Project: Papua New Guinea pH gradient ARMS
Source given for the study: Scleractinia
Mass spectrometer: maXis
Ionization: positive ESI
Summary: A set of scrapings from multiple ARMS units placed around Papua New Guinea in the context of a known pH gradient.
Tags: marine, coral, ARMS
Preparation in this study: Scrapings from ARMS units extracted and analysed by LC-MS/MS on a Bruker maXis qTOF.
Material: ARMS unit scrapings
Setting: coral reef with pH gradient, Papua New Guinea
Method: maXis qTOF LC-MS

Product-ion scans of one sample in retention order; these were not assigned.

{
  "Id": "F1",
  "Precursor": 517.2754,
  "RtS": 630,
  "mass_to_charge": [107.9663,158.9650,242.9269,280.2567,385.2257,404.2917,432.3419,464.3899,488.2296,490.2061,502.0196,502.2452,503.2510,515.2509],
  "i": [39,79,39,45,39,45,39,45,100,39,39,43,41,69]
}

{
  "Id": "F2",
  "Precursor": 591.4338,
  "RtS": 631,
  "mass_to_charge": [109.1025,125.0965,151.1051,226.9496,264.2722,270.8579,292.2978,337.2799,366.8855,485.3434,494.3657,499.3515,588.5616,589.3951],
  "i": [20,20,19,32,25,22,21,21,19,24,22,28,100,35]
}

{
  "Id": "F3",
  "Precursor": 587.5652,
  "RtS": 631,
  "mass_to_charge": [95.0928,158.9647,193.0871,200.9560,226.9499,272.1369,294.9391,318.2997,339.2930,387.1656,472.9033,502.4477,507.3131,585.4501],
  "i": [43,41,47,90,100,52,47,47,43,49,42,48,49,46]
}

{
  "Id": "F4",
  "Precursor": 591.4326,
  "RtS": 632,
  "mass_to_charge": [109.0789,109.1018,158.9664,200.9547,226.9476,282.9400,314.2849,394.2914,499.3481,521.8102,588.5485,589.4027,589.5501,591.4238],
  "i": [15,15,16,15,19,14,15,15,25,15,54,32,39,100]
}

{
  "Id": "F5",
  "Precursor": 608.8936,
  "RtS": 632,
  "mass_to_charge": [132.9847,164.9165,200.9488,226.9506,265.9645,336.9254,337.9382,372.2141,379.9252,401.9388,404.9106,447.8996,470.3502,515.9033],
  "i": [17,34,100,20,42,98,25,19,18,29,79,34,17,18]
}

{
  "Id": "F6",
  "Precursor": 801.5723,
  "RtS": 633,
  "mass_to_charge": [158.9641,226.9484,362.9207,390.8599,430.9141,458.8271,498.3341,605.4073,667.5290,676.8991,702.8726,734.3799,798.6733,799.5013],
  "i": [34,100,75,32,64,31,35,51,49,31,59,30,39,39]
}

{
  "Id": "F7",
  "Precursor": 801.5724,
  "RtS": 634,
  "mass_to_charge": [121.0862,158.9614,215.0257,226.9494,294.9303,336.9221,362.9280,430.9101,447.9085,472.9224,666.5610,667.5173,799.5058,799.5434],
  "i": [34,34,34,100,32,41,58,30,31,30,61,52,34,30]
}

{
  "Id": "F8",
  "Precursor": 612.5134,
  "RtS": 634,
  "mass_to_charge": [104.9841,124.9534,128.9514,169.0972,180.9543,225.9562,226.9444,243.9348,269.9532,270.9744,310.9168,439.1236,446.9024,477.3386],
  "i": [65,85,73,74,69,72,100,72,68,76,69,67,73,65]
}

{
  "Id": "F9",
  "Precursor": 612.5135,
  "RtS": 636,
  "mass_to_charge": [147.1151,211.0580,216.9176,275.0987,282.2950,335.2019,345.2010,387.1172,393.0526,403.2384,437.3328,444.0719,500.2756,609.5222],
  "i": [51,65,50,50,50,53,53,50,52,69,100,53,65,57]
}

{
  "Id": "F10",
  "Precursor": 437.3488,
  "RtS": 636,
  "mass_to_charge": [107.0497,111.0795,123.0411,151.1290,172.0476,209.0763,237.0294,293.1411,331.1804,341.9768,349.1615,361.2389,395.3286,419.3583],
  "i": [46,54,58,61,100,57,49,64,52,56,45,47,54,45]
}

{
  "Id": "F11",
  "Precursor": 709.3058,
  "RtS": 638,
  "mass_to_charge": [158.9617,226.9514,262.1464,394.8812,399.2475,437.3394,438.3420,470.3596,506.3459,542.1498,573.3112,574.3573,705.4959,707.5268],
  "i": [18,33,10,11,10,100,22,14,27,11,24,11,11,13]
}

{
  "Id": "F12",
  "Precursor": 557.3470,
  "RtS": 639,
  "mass_to_charge": [180.1092,209.1130,210.1169,211.1243,216.9195,224.1432,226.9465,265.1769,293.2050,294.2124,322.2440,437.3390,445.2100,446.2071],
  "i": [15,100,17,17,11,7,12,8,7,9,7,10,18,8]
}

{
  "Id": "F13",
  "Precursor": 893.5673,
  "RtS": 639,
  "mass_to_charge": [134.9978,158.9584,226.9485,249.1475,265.9630,437.3382,498.9077,539.2364,566.8904,616.2491,616.2606,616.2764,812.8466,891.5816],
  "i": [55,56,79,54,53,71,62,56,56,100,60,78,63,60]
}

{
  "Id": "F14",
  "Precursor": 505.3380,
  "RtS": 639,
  "mass_to_charge": [109.0267,167.1020,277.1072,371.1578,386.3364,393.2697,407.2749,433.2531,437.3365,438.3382,439.3477,445.3497,489.2901,503.2767],
  "i": [10,7,6,7,8,6,6,6,100,30,13,6,11,9]
}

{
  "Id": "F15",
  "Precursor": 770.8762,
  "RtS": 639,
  "mass_to_charge": [150.1268,226.9498,227.9492,240.1114,254.1451,294.9367,321.1224,327.1240,345.1735,362.9259,430.9167,437.3356,565.2812,704.6113],
  "i": [9,100,9,8,10,16,9,9,10,59,63,11,11,10]
}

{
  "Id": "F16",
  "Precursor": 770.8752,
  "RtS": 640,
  "mass_to_charge": [227.0003,242.9845,295.0043,319.2616,363.0089,364.0083,431.0126,499.0230,499.3770,500.0088,545.9857,561.4556,644.7325,767.7286],
  "i": [77,9,23,8,100,14,62,16,8,9,8,9,9,12]
}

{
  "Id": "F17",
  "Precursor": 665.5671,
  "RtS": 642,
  "mass_to_charge": [159.0337,217.0207,227.0535,235.2455,236.2083,300.3072,363.0943,385.4458,431.1219,489.1097,610.7390,662.8043,663.0659,663.8005],
  "i": [46,62,100,34,31,30,44,34,34,33,32,52,31,32]
}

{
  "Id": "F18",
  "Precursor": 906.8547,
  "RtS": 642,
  "mass_to_charge": [159.0320,227.0563,241.2957,295.0735,363.0918,431.1182,432.1199,433.1245,499.1355,500.1306,567.1628,578.7687,635.1581,904.1478],
  "i": [11,28,10,15,39,100,12,11,49,14,36,10,10,11]
}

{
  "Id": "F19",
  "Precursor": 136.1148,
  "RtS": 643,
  "mass_to_charge": [68.9964,91.0999,92.8582,94.1188,104.0995,106.1153,107.1226,118.1261,120.1366,121.1450,121.9908,122.1494,124.1394,134.1610],
  "i": [6,9,6,6,5,22,6,6,42,100,4,11,6,10]
}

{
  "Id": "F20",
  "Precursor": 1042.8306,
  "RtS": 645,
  "mass_to_charge": [150.1960,159.0373,227.0556,277.0845,295.0788,431.1130,432.1264,499.1375,567.1552,632.1218,635.1869,703.2070,771.2327,975.1554],
  "i": [18,18,73,15,15,31,22,67,100,15,54,30,18,17]
}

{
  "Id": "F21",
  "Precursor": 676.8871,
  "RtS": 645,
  "mass_to_charge": [150.1980,159.0361,201.0470,227.0597,266.0882,283.1548,295.0835,337.0892,363.0994,402.1285,405.1105,431.1155,470.1505,473.1247],
  "i": [37,97,44,75,31,31,43,100,32,55,62,45,35,55]
}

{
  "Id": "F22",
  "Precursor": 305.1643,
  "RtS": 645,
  "mass_to_charge": [127.0305,266.0625,285.2388,288.2930,290.3156,293.2489,303.2805],
  "i": [67,26,67,67,100,72,31]
}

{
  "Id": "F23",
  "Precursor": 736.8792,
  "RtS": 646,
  "mass_to_charge": [159.0254,227.0389,229.0390,295.0417,295.0657,363.0696,431.0778,432.0837,465.0768,465.5449,494.7593,567.1203,630.7809,703.1488],
  "i": [56,100,16,31,16,37,26,22,17,16,20,18,22,18]
}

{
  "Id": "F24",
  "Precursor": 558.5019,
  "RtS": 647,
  "mass_to_charge": [128.9818,150.1627,158.9990,200.9982,212.1903,213.1540,216.9820,229.0147,230.9858,299.3113,366.9867,555.6099,556.6754,558.5084],
  "i": [47,100,91,98,61,52,80,53,46,53,56,53,57,59]
}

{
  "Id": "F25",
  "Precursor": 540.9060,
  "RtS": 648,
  "mass_to_charge": [130.0199,159.0005,184.1624,200.9978,208.0070,227.0049,233.1356,242.9685,262.3124,265.3275,266.0250,337.1125,422.2822,499.3958],
  "i": [30,26,18,100,19,27,14,17,25,16,16,18,14,15]
}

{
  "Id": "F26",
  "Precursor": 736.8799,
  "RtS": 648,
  "mass_to_charge": [150.1578,159.0021,159.1470,227.0052,295.0083,363.0166,378.9934,431.0209,463.0051,479.4711,499.0218,560.6224,567.0317,571.0482],
  "i": [15,19,17,100,16,16,18,51,15,16,24,16,19,16]
}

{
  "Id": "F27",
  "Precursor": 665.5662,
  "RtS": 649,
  "mass_to_charge": [158.9777,174.9469,194.1449,226.9663,256.9799,270.9919,294.9572,362.9591,383.3453,391.2849,424.3772,430.9581,431.9466,498.9341],
  "i": [38,25,24,100,27,27,26,41,33,24,28,29,26,24]
}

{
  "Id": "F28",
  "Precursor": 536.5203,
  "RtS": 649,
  "mass_to_charge": [123.1299,128.9568,129.9961,158.9752,159.1343,189.1744,213.1783,250.2714,262.2736,263.2799,265.9844,280.2806,281.0603,534.4564],
  "i": [29,15,27,20,20,15,18,24,100,49,26,31,17,16]
}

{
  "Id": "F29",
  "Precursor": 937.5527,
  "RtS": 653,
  "mass_to_charge": [132.9867,226.9495,242.9229,429.2648,430.9122,498.8950,563.9051,593.8102,640.2474,668.1408,801.5460,802.5476,803.5801,937.5388],
  "i": [17,71,26,16,31,25,18,16,18,17,100,41,19,17]
}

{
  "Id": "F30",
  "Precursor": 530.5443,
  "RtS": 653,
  "mass_to_charge": [90.9730,124.8907,129.9881,158.9604,215.0833,226.9505,256.9488,325.9300,393.3164,394.3696,413.1398,457.2682,461.1620,527.4524],
  "i": [14,16,13,50,15,100,16,14,21,16,13,14,13,16]
}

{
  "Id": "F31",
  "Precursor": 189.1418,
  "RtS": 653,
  "mass_to_charge": [107.0863,108.9021,121.0836,122.0975,132.0771,133.0717,134.0947,148.1134,149.1188,150.1218,151.1013,174.1173],
  "i": [14,13,17,26,19,12,100,21,52,35,14,13]
}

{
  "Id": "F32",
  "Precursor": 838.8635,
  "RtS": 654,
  "mass_to_charge": [158.9621,226.9487,294.9303,295.9365,362.9243,368.3408,369.3308,430.9128,431.9057,498.9048,499.9054,566.8892,585.5355,634.8782],
  "i": [29,84,16,8,63,8,8,100,8,37,8,19,9,11]
}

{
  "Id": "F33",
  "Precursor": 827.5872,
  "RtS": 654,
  "mass_to_charge": [150.1338,158.9631,226.9473,227.9609,294.9431,339.0659,352.8991,420.8792,430.9338,472.8973,488.8809,547.2235,611.4850,691.1337],
  "i": [29,72,100,36,46,36,55,73,46,43,32,31,31,31]
}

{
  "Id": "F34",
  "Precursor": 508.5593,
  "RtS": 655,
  "mass_to_charge": [147.1181,167.0066,226.9463,239.9599,242.9163,270.3116,313.9934,341.3969,371.1638,405.2605,408.3393,415.9269,504.1570,506.7924],
  "i": [47,62,43,39,41,46,44,44,100,43,54,56,44,43]
}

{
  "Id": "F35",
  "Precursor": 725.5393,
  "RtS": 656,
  "mass_to_charge": [139.1118,181.0923,226.9484,228.9505,294.9439,362.9161,362.9575,387.1322,430.9059,470.2783,470.9043,540.8889,661.4778,685.4380],
  "i": [36,43,100,37,37,36,55,45,76,42,43,76,41,97]
}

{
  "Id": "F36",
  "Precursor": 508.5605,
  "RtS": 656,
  "mass_to_charge": [107.9629,112.1193,158.9630,174.9348,221.9755,226.9460,303.1832,316.1548,328.1422,372.1619,398.2469,423.1986,438.2201,506.5809],
  "i": [73,64,46,64,54,65,51,70,67,49,52,47,57,100]
}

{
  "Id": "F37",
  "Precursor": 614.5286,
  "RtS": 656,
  "mass_to_charge": [165.0880,205.1107,211.1082,216.9207,276.9305,337.9228,344.3297,404.3467,437.1917,553.4366,569.5172,597.5031,612.4143,612.4537],
  "i": [52,66,59,100,55,50,53,55,52,56,67,63,64,56]
}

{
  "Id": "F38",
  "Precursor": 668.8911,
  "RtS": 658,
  "mass_to_charge": [158.9618,226.9469,273.1816,294.9438,356.2184,362.9230,382.2110,404.9173,430.9114,498.8961,566.8859,665.5398,666.5434,666.5644],
  "i": [13,100,13,17,16,40,14,14,28,30,13,20,33,43]
}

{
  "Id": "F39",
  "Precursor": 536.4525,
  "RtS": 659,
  "mass_to_charge": [119.0841,123.1120,133.1003,145.0988,156.0901,158.1042,159.1140,189.1617,197.1283,198.1389,211.1446,307.2390,388.3078,444.3703],
  "i": [33,33,30,100,28,30,27,27,32,26,27,30,61,35]
}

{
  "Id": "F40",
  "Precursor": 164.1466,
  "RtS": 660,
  "mass_to_charge": [103.0529,107.0774,117.0698,119.0711,120.0795,122.0946,134.0932,135.1025,136.1066,145.0872,146.0933,148.1114,149.1190,150.1191],
  "i": [12,15,14,14,14,9,96,100,25,8,11,25,25,26]
}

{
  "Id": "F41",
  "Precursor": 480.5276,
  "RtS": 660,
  "mass_to_charge": [191.1037,240.0483,249.1491,256.2643,257.2637,259.9315,270.2778,282.3053,338.3465,414.3256,419.2682,439.3489,478.3216,478.4023],
  "i": [62,68,68,87,100,87,75,70,80,62,83,85,65,75]
}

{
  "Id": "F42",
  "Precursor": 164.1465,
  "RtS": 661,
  "mass_to_charge": [93.0696,108.0929,117.0675,120.0775,121.0837,134.0934,135.1002,136.1085,146.0932,147.0787,148.0820,148.1049,148.1377,149.1169],
  "i": [10,15,15,13,23,96,100,10,10,9,10,25,9,33]
}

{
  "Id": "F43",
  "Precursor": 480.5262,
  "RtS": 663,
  "mass_to_charge": [90.9747,123.0823,301.1429,311.0417,313.2605,343.2235,344.1238,409.2570,413.2648,413.3411,419.2539,440.3361,460.2302,465.2263],
  "i": [44,50,39,44,42,35,40,33,33,100,45,37,34,46]
}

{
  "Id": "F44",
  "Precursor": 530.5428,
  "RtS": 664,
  "mass_to_charge": [158.8558,158.9672,200.9534,226.9571,227.1522,229.0941,265.9749,278.2215,280.0003,315.1939,377.2456,460.1648,506.3218,530.5443],
  "i": [11,15,22,40,11,11,14,15,12,13,13,11,17,100]
}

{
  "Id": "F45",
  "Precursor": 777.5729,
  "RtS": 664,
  "mass_to_charge": [150.1307,158.9661,226.9545,233.0968,268.1070,294.9411,311.9375,319.1996,362.9393,503.1784,575.3411,580.5818,775.6140,777.5765],
  "i": [4,4,9,4,4,5,5,4,10,4,5,5,7,100]
}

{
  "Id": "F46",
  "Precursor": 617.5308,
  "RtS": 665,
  "mass_to_charge": [191.1139,203.1789,216.9228,226.9603,278.9922,339.3028,340.3102,362.9344,446.9199,447.9134,550.4457,615.3462,615.5065,617.5291],
  "i": [18,17,17,31,16,17,16,18,16,16,26,17,41,100]
}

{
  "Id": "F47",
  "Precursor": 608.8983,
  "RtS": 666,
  "mass_to_charge": [111.1244,132.9961,133.0444,158.9781,200.9689,226.9750,242.9567,251.2788,265.9838,270.3392,304.1267,336.9547,406.3153,460.1987],
  "i": [10,10,14,10,100,24,9,9,28,10,11,15,9,11]
}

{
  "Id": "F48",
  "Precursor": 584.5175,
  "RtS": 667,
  "mass_to_charge": [119.1052,123.1332,130.0136,133.0379,135.0207,145.1184,151.1279,158.9815,226.9811,227.9849,243.9780,266.0028,297.2615,515.3568],
  "i": [49,31,27,23,25,24,26,23,100,23,29,30,24,24]
}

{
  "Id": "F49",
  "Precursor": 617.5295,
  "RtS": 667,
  "mass_to_charge": [136.0947,226.9826,263.1539,265.0396,265.9962,309.1624,313.3146,335.2933,336.2426,339.3339,361.3217,362.9781,545.5721,615.5695],
  "i": [46,100,53,51,46,47,48,46,53,54,47,45,48,87]
}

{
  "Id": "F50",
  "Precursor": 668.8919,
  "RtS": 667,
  "mass_to_charge": [158.9870,226.9828,227.9887,228.9807,362.9754,430.9786,491.0083,499.9887,568.9693,602.6027,634.9669,635.9698,665.6485,666.6499],
  "i": [14,100,21,15,21,47,15,15,15,23,18,17,57,33]
}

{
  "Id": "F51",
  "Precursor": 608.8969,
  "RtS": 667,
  "mass_to_charge": [158.9823,172.1314,200.9807,226.9846,266.0036,268.9683,336.9751,362.9772,404.9734,430.9899,447.9712,472.9703,573.5456,606.5586],
  "i": [32,22,100,22,53,18,83,18,19,17,23,29,18,17]
}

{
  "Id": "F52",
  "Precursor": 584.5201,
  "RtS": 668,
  "mass_to_charge": [133.1256,140.9890,158.9958,187.1517,223.0152,226.9923,235.2003,243.9931,267.0118,343.1261,362.9982,412.3968,464.9542,581.4312],
  "i": [28,29,100,28,25,84,21,70,21,22,22,21,21,27]
}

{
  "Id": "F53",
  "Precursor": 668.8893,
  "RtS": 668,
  "mass_to_charge": [158.9914,164.1713,226.9942,231.1096,242.9773,295.0041,362.9966,387.0158,431.0017,479.4692,499.0050,603.6480,665.6801,666.6813],
  "i": [21,11,100,12,11,12,14,15,23,11,19,12,14,28]
}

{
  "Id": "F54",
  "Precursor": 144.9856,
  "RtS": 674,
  "mass_to_charge": [103.9861,104.0874,105.9836,122.0018,124.0003,126.9023,131.0975,132.0007,133.9951,134.0205,135.1404],
  "i": [34,15,13,46,56,5,12,100,11,9,13]
}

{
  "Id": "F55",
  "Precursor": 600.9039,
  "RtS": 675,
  "mass_to_charge": [122.1366,159.0101,227.0171,228.0198,286.9901,295.0257,302.2646,363.0338,363.3203,431.0389,462.2851,499.0443,598.5828,598.7744],
  "i": [20,72,100,20,19,27,19,47,19,39,22,22,18,29]
}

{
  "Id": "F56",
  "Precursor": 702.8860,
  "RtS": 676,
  "mass_to_charge": [151.1528,158.9841,226.9796,227.9819,294.9738,362.9733,363.9692,430.9737,431.9628,488.8608,640.9252,699.5729,699.6152,700.5676],
  "i": [3,12,100,7,11,29,3,7,4,3,3,5,3,5]
}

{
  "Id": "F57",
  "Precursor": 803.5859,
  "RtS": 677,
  "mass_to_charge": [116.9071,158.9843,226.9809,279.1423,294.9750,362.9748,379.9661,396.9429,407.3039,430.9719,566.9756,624.6781,642.6848,702.9587],
  "i": [19,31,100,19,27,55,18,23,18,64,32,27,21,18]
}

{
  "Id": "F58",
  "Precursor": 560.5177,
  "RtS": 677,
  "mass_to_charge": [142.9576,174.1588,216.9467,218.9524,252.9011,279.0592,293.2017,307.2331,324.2319,336.2286,362.9696,445.4019,543.4193,558.4966],
  "i": [66,49,100,61,49,53,55,60,51,53,52,55,71,58]
}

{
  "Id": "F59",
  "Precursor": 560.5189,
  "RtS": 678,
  "mass_to_charge": [142.9467,160.0034,216.9298,224.9554,226.9617,320.9691,427.2121,490.3998,513.5228,548.0591,557.1166,557.4879,558.4894,560.5258],
  "i": [4,3,3,3,6,3,3,4,3,3,3,3,3,100]
}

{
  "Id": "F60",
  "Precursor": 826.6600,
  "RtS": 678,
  "mass_to_charge": [150.1415,158.9709,218.9365,226.9599,336.9336,352.9144,362.9498,420.9058,421.9097,498.9207,560.5116,608.8816,631.4930,781.5735],
  "i": [24,22,28,100,26,44,32,36,23,19,21,25,20,23]
}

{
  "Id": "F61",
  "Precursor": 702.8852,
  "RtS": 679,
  "mass_to_charge": [158.9619,226.9494,227.9552,228.9508,294.9378,296.9372,362.9286,363.9259,364.9266,430.9118,435.3761,561.5203,637.4764,700.4871],
  "i": [10,100,7,2,8,2,29,3,2,10,2,2,4,4]
}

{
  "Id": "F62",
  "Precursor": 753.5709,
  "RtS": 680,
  "mass_to_charge": [90.9785,184.2155,226.9505,264.2373,265.9596,333.2351,362.9247,414.9414,430.9034,618.5035,669.5090,710.3903,711.3569,712.3694],
  "i": [50,41,100,39,40,38,48,39,63,38,38,55,44,52]
}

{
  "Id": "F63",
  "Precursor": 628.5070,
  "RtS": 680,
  "mass_to_charge": [134.1181,150.1259,200.9562,226.9484,252.2700,282.2764,318.3072,354.2861,402.3133,560.4992,560.6044,561.5051,562.5139,612.5519],
  "i": [10,10,11,33,11,13,12,12,10,100,11,66,20,10]
}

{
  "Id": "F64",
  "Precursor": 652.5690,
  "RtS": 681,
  "mass_to_charge": [90.9705,158.9663,182.0787,226.9464,242.9242,242.9585,243.9476,260.1432,295.1858,325.1630,336.9238,350.2778,356.3079,362.9179],
  "i": [24,40,26,100,27,29,27,25,22,22,22,24,24,35]
}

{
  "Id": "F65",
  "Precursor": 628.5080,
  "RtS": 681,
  "mass_to_charge": [158.9632,218.9201,226.9464,237.1002,242.9089,282.2751,290.1909,336.9268,491.3797,492.3791,560.4982,561.4985,562.5015,613.5607],
  "i": [40,17,30,18,17,33,17,22,26,27,100,47,23,19]
}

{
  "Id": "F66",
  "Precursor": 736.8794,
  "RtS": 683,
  "mass_to_charge": [150.1256,158.9584,226.9476,257.9199,290.1295,362.9165,432.8976,492.3903,498.9036,566.8747,573.1443,634.8704,669.5457,702.8694],
  "i": [20,25,100,17,17,27,16,21,22,20,16,24,17,17]
}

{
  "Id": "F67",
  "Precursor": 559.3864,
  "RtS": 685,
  "mass_to_charge": [158.9578,200.9445,203.0211,226.9465,230.9298,317.2173,329.1633,330.8553,333.1362,491.0997,491.3816,491.8008,492.3831,493.3754],
  "i": [13,7,6,8,5,6,6,6,6,6,100,6,37,7]
}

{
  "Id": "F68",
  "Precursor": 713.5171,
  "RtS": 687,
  "mass_to_charge": [150.1313,200.9509,226.9498,317.0758,327.1483,353.2279,362.9214,369.1736,484.4451,524.9218,576.3537,627.4628,645.4481,647.5633],
  "i": [33,57,53,36,35,41,35,36,41,41,35,100,34,48]
}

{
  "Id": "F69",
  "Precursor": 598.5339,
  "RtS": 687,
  "mass_to_charge": [121.0986,147.1131,158.9604,181.1005,195.1117,226.9486,227.9557,275.1890,294.9415,347.2648,349.2927,491.3801,595.3275,596.5959],
  "i": [18,19,27,14,17,100,19,15,13,16,15,17,15,24]
}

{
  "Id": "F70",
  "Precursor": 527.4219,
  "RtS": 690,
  "mass_to_charge": [128.9461,158.9655,172.1219,200.9480,216.9221,226.9460,235.0493,252.7630,269.0139,391.1658,524.3975,524.5935,525.2866,525.5267],
  "i": [28,32,38,52,49,100,28,34,32,40,36,30,33,34]
}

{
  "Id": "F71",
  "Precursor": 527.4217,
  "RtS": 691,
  "mass_to_charge": [158.9691,184.8951,189.0916,190.9269,238.9666,251.0401,252.9578,277.1824,288.2850,324.0083,389.1626,391.1803,524.6146,525.3861],
  "i": [71,88,100,72,69,66,72,69,79,84,71,69,93,88]
}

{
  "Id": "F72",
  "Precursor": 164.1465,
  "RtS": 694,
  "mass_to_charge": [94.0627,107.0702,117.0580,120.0795,121.0849,122.0781,134.0956,135.1025,136.1080,146.0942,147.0997,148.1104,149.1169,164.1425],
  "i": [21,12,11,39,20,23,99,100,28,14,12,20,31,24]
}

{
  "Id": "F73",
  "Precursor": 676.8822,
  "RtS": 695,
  "mass_to_charge": [134.0259,135.0531,158.9656,200.9474,226.9452,242.9225,328.2366,336.9248,362.9329,401.9370,404.9178,430.9117,434.9441,472.8944],
  "i": [23,18,30,33,27,17,17,71,21,45,100,30,23,34]
}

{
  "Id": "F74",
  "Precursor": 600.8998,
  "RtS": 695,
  "mass_to_charge": [93.0689,158.9624,226.9477,251.1269,326.8966,362.9264,363.9309,430.9100,480.3498,498.9176,502.8813,555.0072,566.8940,598.5080],
  "i": [14,16,100,12,13,58,13,44,15,15,18,12,28,29]
}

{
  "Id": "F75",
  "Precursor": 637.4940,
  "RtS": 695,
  "mass_to_charge": [90.9760,158.9611,159.9667,200.9483,226.9494,227.9523,228.9575,265.9643,294.9357,362.9290,381.2379,430.9140,607.4616,634.5383],
  "i": [4,12,3,4,100,6,5,3,8,6,5,6,3,3]
}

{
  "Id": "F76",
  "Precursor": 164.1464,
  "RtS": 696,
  "mass_to_charge": [91.0694,105.0824,106.0804,107.0790,120.0973,121.1106,134.1173,135.1233,136.0881,136.1268,147.1085,148.1349,149.1418,150.1458],
  "i": [14,12,11,10,47,16,100,95,13,26,11,21,21,14]
}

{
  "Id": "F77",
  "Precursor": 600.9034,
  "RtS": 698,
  "mass_to_charge": [128.1564,159.0160,187.2067,227.0242,363.0442,365.0291,379.4066,431.0549,499.0582,567.0894,570.0742,597.8071,598.5909,598.7083],
  "i": [20,50,15,100,36,18,34,55,24,28,15,17,15,25]
}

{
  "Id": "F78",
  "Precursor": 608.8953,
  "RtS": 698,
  "mass_to_charge": [130.0310,159.0157,200.1245,201.0167,202.0184,227.0215,228.0379,243.0047,266.0501,272.1526,315.1185,374.3483,539.2355,601.0528],
  "i": [9,25,9,100,11,23,12,13,19,10,12,9,11,10]
}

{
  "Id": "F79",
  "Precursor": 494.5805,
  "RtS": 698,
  "mass_to_charge": [90.9766,145.1506,159.0145,177.1382,216.9919,227.0229,228.0309,266.0530,326.3653,357.2632,358.3174,459.3718,466.5499,492.4826],
  "i": [27,29,83,28,32,100,29,42,28,29,37,43,27,31]
}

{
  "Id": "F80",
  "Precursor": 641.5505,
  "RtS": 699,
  "mass_to_charge": [106.9862,207.1866,213.2326,227.0254,244.0152,283.8652,300.2878,301.3062,363.0392,463.2809,499.0689,574.7110,639.6715,639.7278],
  "i": [33,31,33,100,31,29,30,33,54,29,51,45,39,35]
}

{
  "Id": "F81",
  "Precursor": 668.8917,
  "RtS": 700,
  "mass_to_charge": [162.0541,227.0044,228.0094,295.0111,345.3549,363.0136,431.0169,465.3199,497.7198,499.0253,625.6125,641.0051,666.7042,666.7513],
  "i": [13,100,18,16,11,25,44,11,11,19,13,11,15,21]
}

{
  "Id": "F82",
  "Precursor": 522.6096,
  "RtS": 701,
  "mass_to_charge": [159.0027,201.0039,205.1365,230.9847,232.0871,236.1958,271.0398,335.2685,337.0128,387.2516,388.2534,453.4817,518.8729,520.7105],
  "i": [100,92,66,77,79,63,62,61,61,72,62,77,62,70]
}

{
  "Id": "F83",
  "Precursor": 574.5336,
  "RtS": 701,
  "mass_to_charge": [109.1306,137.1674,159.0037,163.0285,177.2106,200.9994,227.0087,228.0116,232.9491,266.0207,366.9897,371.2536,420.3041,501.5461],
  "i": [62,75,91,61,62,100,85,79,59,68,70,79,63,67]
}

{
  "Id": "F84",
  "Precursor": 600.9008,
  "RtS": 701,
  "mass_to_charge": [159.0003,227.0073,251.2272,266.0239,294.9985,363.0149,398.1243,431.0152,433.0370,499.0134,500.0214,567.0276,598.0532,598.6296],
  "i": [26,100,15,17,15,77,15,31,16,22,19,15,19,16]
}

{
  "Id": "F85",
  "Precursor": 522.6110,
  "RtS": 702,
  "mass_to_charge": [135.0209,158.9717,226.9628,229.0449,230.9404,235.1575,242.2997,293.1938,337.9508,387.1652,413.1883,455.3267,520.3817,520.6199],
  "i": [37,80,100,64,35,33,38,41,45,40,42,41,38,46]
}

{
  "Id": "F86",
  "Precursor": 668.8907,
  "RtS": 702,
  "mass_to_charge": [158.9720,226.9668,294.9588,350.9450,362.9489,363.0230,430.9433,431.9467,498.9325,566.9353,634.9257,665.5692,665.6082,667.1373],
  "i": [18,100,42,15,57,15,53,16,15,22,33,22,21,17]
}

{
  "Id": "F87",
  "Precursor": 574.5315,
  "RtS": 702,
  "mass_to_charge": [158.9717,162.9486,167.9661,226.9683,229.2347,233.0564,242.2296,243.9581,310.9510,321.2835,365.1078,371.0607,420.2454,555.6605],
  "i": [100,67,60,77,63,60,100,80,60,66,63,72,65,73]
}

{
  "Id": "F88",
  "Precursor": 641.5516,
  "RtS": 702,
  "mass_to_charge": [133.0739,158.9761,200.9661,226.9672,243.9612,254.2133,300.3078,301.2407,303.0110,378.9185,391.3432,574.5560,575.4780,639.5843],
  "i": [20,19,20,27,29,17,20,16,18,19,23,100,34,22]
}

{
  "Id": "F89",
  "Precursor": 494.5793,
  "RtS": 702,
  "mass_to_charge": [155.0143,158.9758,158.9994,226.9683,287.1321,359.2672,387.2239,388.2115,425.2090,427.3088,449.2950,466.4184,492.4146,492.5913],
  "i": [84,70,92,100,59,62,98,66,62,56,56,80,67,79]
}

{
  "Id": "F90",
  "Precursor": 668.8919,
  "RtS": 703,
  "mass_to_charge": [158.9894,226.9855,227.0342,253.2381,294.9845,296.0017,362.9876,430.9818,498.9815,566.9842,595.5122,634.9970,666.6639,667.2093],
  "i": [23,100,17,20,36,18,22,40,37,43,19,20,28,20]
}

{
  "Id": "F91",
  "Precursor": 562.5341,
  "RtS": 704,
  "mass_to_charge": [90.9876,119.1008,133.0081,158.9902,226.9865,262.2938,266.0042,280.3061,282.3223,338.3883,353.9631,381.3680,447.1326,559.6188],
  "i": [22,27,21,82,100,53,18,26,20,21,19,21,19,65]
}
